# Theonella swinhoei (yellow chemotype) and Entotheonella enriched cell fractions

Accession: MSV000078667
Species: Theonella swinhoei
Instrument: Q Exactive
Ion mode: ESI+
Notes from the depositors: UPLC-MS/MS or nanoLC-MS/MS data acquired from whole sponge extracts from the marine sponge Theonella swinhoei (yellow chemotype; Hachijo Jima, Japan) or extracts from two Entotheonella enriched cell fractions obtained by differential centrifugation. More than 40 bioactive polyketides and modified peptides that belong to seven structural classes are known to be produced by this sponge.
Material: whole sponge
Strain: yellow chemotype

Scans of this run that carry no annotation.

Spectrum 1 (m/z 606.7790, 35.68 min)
133.086:18 157.122:34 167.056:6 169.026:5 171.138:50 174.993:6 175.133:77 199.169:19 225.043:17 227.200:62 233.174:16 239.095:15 257.076:5 283.263:100 299.062:20 309.278:30 313.274:6 329.178:5

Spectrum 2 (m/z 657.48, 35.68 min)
149.023:18 157.122:21 175.133:48 195.084:17 227.201:100 228.204:19 233.175:18 285.008:5 299.062:17 300.062:5 358.194:8 389.161:11 390.166:5 429.234:16 430.222:8 462.188:6 612.455:16 613.457:9

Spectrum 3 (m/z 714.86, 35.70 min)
157.122:29 175.133:72 227.201:100 233.174:36 240.080:9 255.232:9 283.263:96 284.265:21 285.009:11 299.062:20 308.142:11 310.159:39 311.163:17 313.273:60 314.276:17 329.177:56 330.180:13 347.188:22

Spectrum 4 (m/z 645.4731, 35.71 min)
157.122:52 159.025:4 159.138:10 175.133:100 176.137:8 202.090:6 233.175:31 254.210:5 285.010:6 299.061:11 362.137:7 504.933:7

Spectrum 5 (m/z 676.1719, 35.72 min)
149.023:16 157.122:28 159.138:6 175.133:58 176.136:6 195.084:7 233.175:27 239.237:29 257.247:6 291.214:5 299.061:11 313.273:100 358.195:6 367.267:6 430.217:11 447.291:5 462.191:8 563.377:5

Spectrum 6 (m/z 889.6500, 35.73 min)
133.086:25 149.023:9 157.122:17 168.069:9 173.060:8 175.133:40 225.043:7 233.175:10 239.095:10 283.263:100 284.267:15 285.010:14 299.062:21 300.063:8 313.273:23 355.070:9 359.028:21 360.031:7

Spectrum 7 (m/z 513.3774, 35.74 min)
157.123:40 159.138:5 173.071:4 175.133:100 176.136:11 184.073:4 233.174:31 234.178:3 251.185:3 291.215:5 305.103:4 309.227:4 313.275:3 362.138:13 363.143:4 381.798:3 426.802:3 511.408:12

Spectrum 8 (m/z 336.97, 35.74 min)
71.086:4 149.023:100 150.027:11 151.028:1 208.883:1 218.866:1 222.898:2 226.894:2 234.882:1 236.878:14 237.879:1 240.909:2 252.893:2 253.880:4 254.888:22 255.890:2 295.927:6 296.933:1

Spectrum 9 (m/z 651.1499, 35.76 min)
157.122:25 159.138:6 171.138:100 172.141:8 175.133:60 176.136:6 199.169:66 200.172:8 227.200:59 228.204:7 233.174:22 251.185:4 283.263:29 299.061:7 309.226:4 309.278:27 310.282:4 320.257:5

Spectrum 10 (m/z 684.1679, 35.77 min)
149.023:9 157.123:47 159.138:6 175.133:100 176.136:5 186.845:5 225.041:6 233.176:20 288.007:6 309.227:7 353.266:62 354.269:24 359.026:14 432.021:7

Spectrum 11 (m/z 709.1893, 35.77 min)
157.122:42 158.126:6 159.138:11 173.117:5 175.133:100 176.136:9 193.143:3 215.165:2 233.175:39 234.177:6 251.184:5 291.217:10 299.059:4 309.227:6 349.257:2 355.069:2 367.267:3 425.310:2

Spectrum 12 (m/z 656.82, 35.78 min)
149.023:32 157.122:40 159.138:8 175.133:87 176.136:10 195.084:18 227.201:100 228.204:15 233.175:35 283.262:10 284.266:10 291.215:8 299.062:19 367.268:8 429.233:18 430.218:9 612.455:21 613.459:10

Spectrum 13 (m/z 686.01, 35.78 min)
149.023:10 157.122:44 159.138:7 175.133:100 176.136:8 195.084:3 233.174:21 242.151:4 299.063:6 307.261:4 309.225:4 338.055:4 342.713:4 353.266:45 354.268:20 357.205:8 359.028:18 648.013:6

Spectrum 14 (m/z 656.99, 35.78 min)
149.024:27 157.122:22 175.133:59 176.136:7 195.084:17 227.201:100 228.204:17 233.175:27 283.263:9 284.267:8 299.062:19 313.274:6 358.195:6 389.159:9 429.233:20 430.219:9 612.457:19 613.458:6

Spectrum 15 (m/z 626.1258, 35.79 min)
133.086:16 149.023:5 157.123:31 171.138:8 175.133:69 176.137:4 199.169:13 227.179:5 227.200:90 233.175:20 283.263:100 284.267:23 285.009:16 299.060:19 313.275:4 355.070:15 359.026:6 362.142:4

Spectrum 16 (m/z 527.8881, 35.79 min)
157.122:32 159.138:5 169.026:5 173.072:12 175.133:100 176.136:10 202.092:5 211.970:17 227.200:14 231.113:8 233.174:34 251.185:5 264.065:12 304.098:10 305.102:9 313.273:8 362.141:16 422.803:5

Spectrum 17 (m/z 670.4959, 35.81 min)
149.023:12 157.122:40 159.138:10 171.138:33 175.133:100 176.136:10 199.169:39 200.172:7 227.200:50 233.175:36 283.263:44 284.266:10 285.009:9 291.217:10 299.061:13 355.069:11 359.029:10 360.028:9

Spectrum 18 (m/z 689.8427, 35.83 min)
157.122:38 158.125:6 159.138:12 173.118:3 175.133:100 176.136:12 209.158:2 215.163:3 224.065:2 233.175:37 234.178:4 249.171:2 291.216:10 309.227:6 336.925:3 562.863:3

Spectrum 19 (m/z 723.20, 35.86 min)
157.122:9 167.034:9 171.138:74 172.142:8 175.133:21 199.169:11 227.201:100 228.204:16 233.174:8 264.065:8 299.062:13 304.097:6 309.279:31 310.282:7 355.070:6 362.139:8 394.330:15 704.603:7

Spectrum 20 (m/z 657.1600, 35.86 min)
149.023:23 157.122:22 175.133:44 195.084:16 227.200:100 228.204:21 233.175:16 283.263:7 299.062:17 307.262:6 325.271:6 358.194:9 389.161:11 390.166:6 429.233:18 430.224:11 612.452:14 613.466:9

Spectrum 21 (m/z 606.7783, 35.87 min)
133.086:32 157.123:29 169.026:15 171.138:68 172.142:5 174.992:6 175.133:42 199.169:30 225.043:12 227.200:84 228.204:5 233.175:14 239.095:12 283.263:100 299.060:13 309.278:46 325.273:4 550.253:5

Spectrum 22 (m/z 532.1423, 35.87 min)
157.122:39 175.133:100 176.136:13 177.088:9 195.084:11 225.043:9 233.174:39 239.095:10 264.064:10 294.196:20 362.141:13 419.204:30 423.198:26 426.799:8 433.216:15 477.209:21 478.215:10 505.277:11

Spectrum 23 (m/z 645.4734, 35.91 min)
147.102:4 149.024:7 157.122:52 158.125:3 159.138:3 169.027:3 175.133:100 176.136:17 233.174:28 256.262:9 264.064:4 285.008:7 291.215:5 299.061:22 307.263:6 355.071:6 362.138:5 381.712:5

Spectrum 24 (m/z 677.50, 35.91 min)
149.023:8 157.122:12 159.138:3 171.138:27 175.133:26 176.137:3 199.169:4 221.226:3 227.201:39 233.175:9 239.237:30 240.241:3 257.248:8 285.010:3 299.061:7 309.279:13 313.274:100 314.277:15

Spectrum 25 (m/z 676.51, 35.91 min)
149.023:11 157.122:17 175.133:38 195.084:6 233.175:15 239.237:35 251.185:4 257.247:6 299.061:10 309.227:4 313.274:100 355.069:4 358.196:7 390.165:4 430.216:12 431.221:4 462.189:7 463.192:5

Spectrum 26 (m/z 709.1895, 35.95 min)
157.122:41 158.126:4 159.138:7 173.117:5 175.133:100 176.136:10 233.175:42 234.178:4 251.185:7 291.216:4 340.318:2 349.258:2 425.308:2 428.387:2 446.294:2 479.357:2 517.898:2 551.762:2

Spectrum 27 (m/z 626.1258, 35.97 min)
133.086:14 149.023:8 157.122:29 171.138:11 175.133:60 199.169:13 223.063:5 227.200:82 233.174:15 255.232:5 264.065:4 283.263:100 284.266:19 285.009:18 299.063:18 355.070:24 359.026:9 531.254:4

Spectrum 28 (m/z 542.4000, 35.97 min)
157.122:26 169.026:13 173.072:17 174.072:10 175.133:69 202.092:12 227.201:100 228.204:18 231.114:12 233.174:22 256.263:10 264.065:22 304.097:19 305.105:13 362.139:29 363.143:9 381.800:12 524.408:9

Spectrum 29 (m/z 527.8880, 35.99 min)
157.122:40 159.138:5 169.026:3 173.072:6 174.072:5 175.133:100 176.136:13 202.093:3 211.970:3 227.201:12 233.176:31 237.934:3 264.064:3 291.217:3 305.102:3 313.274:6 362.140:5 422.803:3

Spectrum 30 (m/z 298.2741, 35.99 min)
55.055:24 57.071:53 67.055:40 69.071:85 71.086:43 81.071:83 83.086:83 85.102:23 93.070:20 95.086:100 97.102:74 107.086:23 109.102:64 111.117:27 121.101:33 123.117:31 133.101:23 135.117:26

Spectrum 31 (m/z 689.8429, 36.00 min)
149.023:11 157.122:41 158.126:3 159.138:11 173.118:5 175.133:100 176.136:4 233.175:39 234.178:4 251.185:8 291.216:10 299.060:7 309.225:4 355.068:2 357.205:13 367.267:2 389.249:3 563.374:3

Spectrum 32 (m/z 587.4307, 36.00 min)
125.000:21 133.086:30 157.122:47 167.093:59 173.072:7 175.133:82 179.064:49 227.201:34 228.204:20 233.175:19 256.263:100 257.267:20 299.061:15 304.260:14 411.362:19 439.395:27 440.395:15 585.479:17

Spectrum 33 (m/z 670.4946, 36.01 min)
149.023:13 157.122:40 159.138:9 171.138:9 175.133:100 176.136:9 199.169:12 227.200:57 233.175:35 283.263:58 284.266:11 285.010:12 291.215:10 299.060:16 355.070:14 359.028:19 360.028:15 361.028:13

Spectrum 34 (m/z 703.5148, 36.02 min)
157.122:56 159.138:9 169.025:5 175.133:100 176.136:8 227.201:5 233.174:29 241.091:5 299.061:8 349.260:6 362.139:8 502.040:8 516.044:7

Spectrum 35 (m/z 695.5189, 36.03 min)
149.023:9 157.122:34 171.138:74 175.133:89 176.136:9 199.169:11 227.200:100 228.204:12 233.175:46 283.263:33 291.217:10 299.061:10 309.279:37 310.282:8 447.292:11 505.335:10 621.417:9 679.461:10

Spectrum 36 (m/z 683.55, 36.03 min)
149.023:26 150.026:3 157.122:28 159.138:4 173.118:3 175.133:63 176.136:4 195.082:3 233.175:23 285.009:3 299.061:10 353.266:100 354.269:23 355.070:3 359.027:15 428.387:3 457.262:3 664.720:3

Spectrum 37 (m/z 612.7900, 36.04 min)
135.117:21 149.133:21 157.122:27 175.133:61 227.200:100 228.204:21 233.175:23 239.095:23 247.242:50 265.252:37 282.279:86 285.009:50 286.010:19 299.062:38 313.273:17 355.070:51 356.070:30 357.068:21

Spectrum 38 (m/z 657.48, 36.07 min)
149.023:57 157.122:29 175.133:64 195.084:21 227.200:100 228.204:18 233.175:29 285.009:8 299.061:26 307.262:9 355.069:9 358.195:12 389.160:11 429.233:22 430.224:14 462.192:8 612.455:23 613.458:10

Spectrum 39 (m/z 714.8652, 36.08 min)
157.122:41 159.138:10 175.133:100 176.136:12 227.200:43 233.175:54 234.178:9 283.263:48 284.267:15 291.216:12 299.062:13 310.159:22 313.273:22 329.177:22 347.188:11 505.335:9 563.375:10 679.457:11

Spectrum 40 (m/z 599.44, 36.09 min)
133.086:41 149.023:10 157.122:43 167.093:16 175.133:100 227.200:53 233.175:34 255.232:29 264.065:10 285.009:11 299.061:40 300.063:14 301.060:10 307.262:12 313.274:14 355.070:12 534.276:17 597.428:17

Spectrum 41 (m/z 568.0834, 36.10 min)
123.117:12 133.086:15 157.122:24 175.133:47 227.200:100 228.204:12 233.174:11 283.261:11 284.266:10 311.294:17 362.139:9 368.352:61 369.355:17 425.826:17 426.828:12 481.814:8 548.423:11 566.430:18

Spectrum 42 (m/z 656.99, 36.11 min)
149.023:32 157.122:30 175.133:72 176.136:7 195.083:13 227.200:100 228.204:16 233.174:30 283.263:10 284.267:8 285.009:7 299.062:21 389.160:10 390.165:7 429.233:21 430.225:10 612.454:17 613.459:7

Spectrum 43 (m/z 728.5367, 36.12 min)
157.122:39 158.126:5 159.138:10 173.117:5 175.133:100 176.136:11 215.164:4 233.175:41 234.178:6 251.185:6 261.258:4 291.217:10 299.062:7 301.141:7 309.227:5 313.274:4 367.268:6 399.250:4

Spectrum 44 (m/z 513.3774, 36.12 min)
149.023:7 157.122:36 159.138:9 173.072:8 175.133:100 176.136:9 184.073:12 233.175:34 256.264:9 264.065:8 336.802:7 347.141:16 362.139:11 381.802:8 403.204:44 459.265:8 466.412:8 511.409:30

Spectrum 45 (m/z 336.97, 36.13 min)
71.086:4 149.023:100 150.027:11 151.028:1 208.883:1 218.867:1 222.899:1 226.894:2 234.883:1 236.878:15 240.909:2 252.893:2 253.880:4 254.888:21 255.889:2 295.927:6 296.932:1

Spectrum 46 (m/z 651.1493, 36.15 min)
143.107:10 157.122:36 159.138:7 171.138:80 172.141:7 175.133:80 176.136:9 199.169:26 227.201:100 228.203:16 233.175:33 283.263:63 285.009:8 299.061:10 307.263:7 309.278:43 310.281:8 320.256:12

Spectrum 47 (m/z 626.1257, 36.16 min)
133.086:15 149.024:6 157.123:32 171.138:37 175.133:51 176.137:6 199.169:46 223.064:5 225.043:8 227.200:91 233.175:8 255.230:7 283.263:100 284.267:18 285.009:37 299.062:32 355.069:38 359.029:17

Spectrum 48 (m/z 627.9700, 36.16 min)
133.086:16 157.122:19 171.138:9 175.133:36 223.063:10 227.201:100 228.204:17 233.175:10 247.242:10 265.253:12 282.279:28 283.263:78 284.267:22 285.009:22 299.061:24 313.274:20 355.069:29 359.028:10

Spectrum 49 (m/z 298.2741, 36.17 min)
55.055:25 57.071:52 67.055:36 69.071:89 71.086:45 81.071:86 83.086:93 85.102:25 93.070:24 95.086:100 97.102:81 107.086:26 109.102:68 111.117:33 121.101:35 123.117:34 135.117:33 149.133:22

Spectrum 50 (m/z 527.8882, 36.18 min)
157.123:33 159.138:5 173.072:4 175.133:100 176.137:11 211.970:6 227.201:18 233.175:33 251.185:4 261.221:3 264.064:5 301.103:3 304.096:6 309.227:4 313.276:4 362.139:6 367.272:4 422.804:5

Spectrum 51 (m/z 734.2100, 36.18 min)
157.123:44 159.138:9 175.133:100 176.137:10 184.073:57 233.175:40 285.009:17 291.216:9 299.062:30 300.060:9 309.227:8 313.274:9 353.265:8 355.069:16 359.028:14 367.269:8 403.281:22 455.399:13

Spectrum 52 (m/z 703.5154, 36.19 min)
157.123:40 158.126:4 159.138:7 169.026:4 173.116:4 175.133:100 176.136:5 198.209:4 227.201:6 233.175:30 251.187:4 293.902:5 304.095:4 555.459:5

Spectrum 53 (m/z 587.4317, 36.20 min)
125.000:31 133.086:36 157.122:47 167.093:55 169.026:22 175.133:94 179.064:70 227.200:37 228.204:25 233.175:25 256.263:100 257.267:26 264.065:17 299.061:28 304.096:18 362.139:15 411.362:25 439.394:27

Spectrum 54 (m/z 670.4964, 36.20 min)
149.023:19 157.122:44 159.138:10 175.133:100 176.137:9 227.200:77 233.175:42 283.263:83 284.267:16 285.009:19 291.218:10 299.062:24 355.070:18 356.070:9 359.028:26 360.028:18 361.026:19 429.232:12

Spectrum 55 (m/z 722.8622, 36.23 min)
157.122:51 159.138:6 171.138:30 173.118:4 175.133:100 176.136:5 227.200:42 228.204:4 233.175:35 234.178:4 291.218:4 309.225:5 309.279:16 362.140:5 389.720:4 621.402:4 690.044:5 710.502:5

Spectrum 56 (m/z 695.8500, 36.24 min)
149.023:6 157.122:17 171.138:74 172.141:7 175.133:47 199.169:13 227.201:100 228.204:12 233.175:22 283.263:78 285.009:5 291.216:6 299.062:16 309.279:40 310.282:9 353.266:6 355.069:5 581.248:5

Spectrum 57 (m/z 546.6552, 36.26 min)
157.122:32 171.138:34 173.071:6 173.117:6 175.133:100 176.136:9 199.169:3 227.200:48 228.204:8 233.175:36 234.177:6 264.066:6 291.216:8 304.095:4 309.227:6 309.278:13 362.138:11 426.797:4

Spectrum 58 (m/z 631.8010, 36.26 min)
133.086:19 149.023:16 151.015:9 157.122:51 159.138:10 175.133:100 176.137:13 227.200:25 228.204:8 233.175:43 282.279:14 285.009:13 299.061:26 302.246:12 313.273:15 353.266:19 355.068:11 356.072:10

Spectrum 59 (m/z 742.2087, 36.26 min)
157.122:20 167.056:12 171.138:42 175.133:42 227.200:83 228.204:15 233.175:18 264.065:9 283.263:100 284.266:21 285.009:10 299.062:46 300.062:14 309.278:18 344.975:9 359.028:21 362.139:11 413.266:33

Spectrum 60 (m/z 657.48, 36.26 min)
149.023:25 157.122:16 175.133:43 195.084:23 227.200:100 228.204:21 233.174:18 285.009:9 299.061:24 355.068:8 358.194:12 389.161:12 390.165:11 429.232:23 430.223:15 462.187:9 612.456:19 613.462:8

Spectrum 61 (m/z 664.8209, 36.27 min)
149.023:6 149.045:6 157.122:41 167.056:5 175.133:76 225.043:10 233.175:11 239.094:10 285.009:15 299.061:27 342.993:8 354.208:7 355.069:9 355.210:7 359.028:100 376.373:6 462.319:7 495.261:8

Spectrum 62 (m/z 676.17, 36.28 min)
149.023:11 157.123:16 175.133:35 195.084:7 227.200:9 233.174:11 239.237:33 257.248:6 285.009:5 299.061:13 309.225:5 313.273:100 355.069:6 358.196:6 430.216:15 431.223:6 462.190:9 463.193:5

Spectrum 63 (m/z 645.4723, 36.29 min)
149.023:6 157.122:44 159.138:8 173.072:6 175.133:100 176.138:5 203.092:6 233.174:26 264.065:9 299.061:34 300.062:8 304.098:8 307.263:7 363.146:7 367.268:5 462.289:5

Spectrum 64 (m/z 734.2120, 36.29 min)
157.122:41 159.138:11 173.118:5 175.133:100 176.136:11 184.073:10 233.175:48 234.178:5 251.185:9 285.009:6 291.216:10 299.061:14 309.226:8 367.268:6 403.281:17 505.333:6 563.376:6 621.417:5

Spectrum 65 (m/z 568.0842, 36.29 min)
123.117:18 133.086:12 140.082:9 157.122:15 175.133:31 227.201:89 228.204:12 283.262:16 284.265:17 284.295:16 285.298:8 311.294:26 368.352:100 369.356:28 425.827:11 548.420:14 549.423:8 566.430:25

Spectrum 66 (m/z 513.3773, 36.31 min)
149.023:8 157.122:26 169.026:8 175.133:63 176.136:7 184.073:10 233.175:22 256.263:10 313.274:8 347.140:30 353.266:6 362.140:7 403.203:100 439.394:12 459.266:18 466.417:16 467.419:7 511.409:46

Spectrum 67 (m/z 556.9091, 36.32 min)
157.122:39 160.061:45 173.072:16 175.133:100 223.064:21 233.175:38 264.065:20 285.009:20 286.010:17 299.061:32 300.062:14 304.096:16 305.104:13 313.273:15 355.070:22 356.070:31 357.067:28 362.139:31

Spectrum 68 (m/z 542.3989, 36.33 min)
157.122:45 158.126:4 159.137:5 169.026:4 175.133:100 176.136:5 199.168:3 227.200:37 228.203:6 233.174:32 251.184:5 265.072:3 291.216:4 299.059:6 309.222:3 313.274:3 392.030:3 458.030:4

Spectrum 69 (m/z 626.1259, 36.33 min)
133.086:12 149.023:9 157.122:25 171.138:45 175.133:48 199.169:51 200.172:8 223.063:4 227.200:94 233.174:16 264.065:4 283.263:100 284.266:18 285.009:17 299.061:18 309.226:7 355.070:27 359.028:9

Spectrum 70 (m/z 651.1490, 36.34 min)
157.122:30 159.138:7 171.138:80 172.142:7 175.133:64 176.136:7 199.169:14 227.201:100 228.204:11 233.175:26 283.263:63 285.009:7 299.063:11 309.279:47 310.281:8 320.255:9 341.177:6 355.070:7

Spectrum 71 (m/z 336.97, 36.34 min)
71.086:5 95.086:3 149.023:100 150.027:11 208.883:3 218.867:4 222.899:4 226.894:6 234.883:4 236.878:44 237.879:3 240.909:7 252.893:6 253.880:13 254.888:73 255.890:5 295.927:18 296.932:4

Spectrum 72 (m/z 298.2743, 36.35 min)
55.055:23 57.071:49 67.055:42 69.071:84 71.086:46 81.071:94 83.086:75 85.102:23 95.086:100 97.102:69 107.086:26 109.102:63 111.117:27 121.102:29 123.117:31 133.101:23 135.117:26 147.117:21

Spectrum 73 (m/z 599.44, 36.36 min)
125.000:11 133.086:38 157.122:45 167.093:14 175.133:100 176.137:13 195.083:12 227.201:62 228.204:12 233.175:38 255.232:31 264.065:17 285.009:15 291.216:10 299.062:42 300.063:14 301.061:13 313.272:15

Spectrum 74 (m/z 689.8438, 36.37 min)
149.024:10 157.122:45 158.126:3 159.138:13 173.117:4 175.133:100 176.136:11 233.153:3 233.175:45 234.178:3 251.185:4 285.010:3 291.216:10 299.062:13 313.274:8 355.070:4 367.270:4 425.309:3
